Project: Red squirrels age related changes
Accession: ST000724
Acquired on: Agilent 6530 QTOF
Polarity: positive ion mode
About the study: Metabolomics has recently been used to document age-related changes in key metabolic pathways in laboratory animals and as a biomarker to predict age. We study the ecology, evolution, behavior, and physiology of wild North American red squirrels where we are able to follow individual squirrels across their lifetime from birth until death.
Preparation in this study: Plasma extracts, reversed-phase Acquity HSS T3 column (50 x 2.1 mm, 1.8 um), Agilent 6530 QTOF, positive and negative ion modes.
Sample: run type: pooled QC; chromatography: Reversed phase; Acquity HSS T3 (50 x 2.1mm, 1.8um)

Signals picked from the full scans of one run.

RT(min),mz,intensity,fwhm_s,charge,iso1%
20.33,167.013,5.1e3,51,-,-
20.34,577.373,2.3e3,5,1,40
20.34,635.375,3.4e3,4,1,33
20.35,415.282,2.7e3,5,1,34
20.36,425.229,2.7e3,5,-,-
20.38,261.147,8.0e3,5,1,18
20.38,391.245,2.3e3,16,-,-
20.39,239.165,5.6e3,4,1,23
20.39,297.242,6.1e3,5,1,27
20.39,221.154,3.4e3,6,-,-
20.40,279.231,7.4e3,4,1,18
20.40,315.253,6.1e3,5,1,25
20.40,953.356,2.5e3,6,-,-
20.40,353.209,2.4e3,5,-,-
20.41,953.246,3.1e3,6,-,-
20.42,369.227,3.9e3,6,-,-
20.42,950.907,2.8e3,7,-,-
20.43,404.264,4.1e3,6,1,34
20.44,244.227,4.6e3,5,1,18
20.44,295.194,3.4e3,4,-,-
20.44,266.209,3.1e3,5,-,-
20.46,343.227,3.2e3,5,1,24
20.47,291.194,4.7e3,7,-,-
20.47,478.320,3.0e3,6,1,42
20.47,142.970,2.8e3,5,-,-
20.47,365.229,2.8e3,10,-,-
20.47,251.198,2.6e3,4,-,-
20.49,413.268,4.3e3,5,1,34
20.50,499.306,2.5e3,6,-,-
20.52,200.201,4.9e3,4,1,19
20.52,503.335,3.4e3,6,1,32
20.53,200.200,5.0e3,6,1,18
20.54,205.195,1.3e4,5,1,20
20.54,416.265,5.3e3,5,1,35
20.54,263.200,3.1e3,4,-,-
20.54,636.317,2.8e3,5,-,-
20.54,614.333,2.7e3,5,1,36
20.54,289.181,2.4e3,6,-,-
20.54,437.191,2.4e3,5,1,32
20.54,303.195,4.5e3,4,-,-
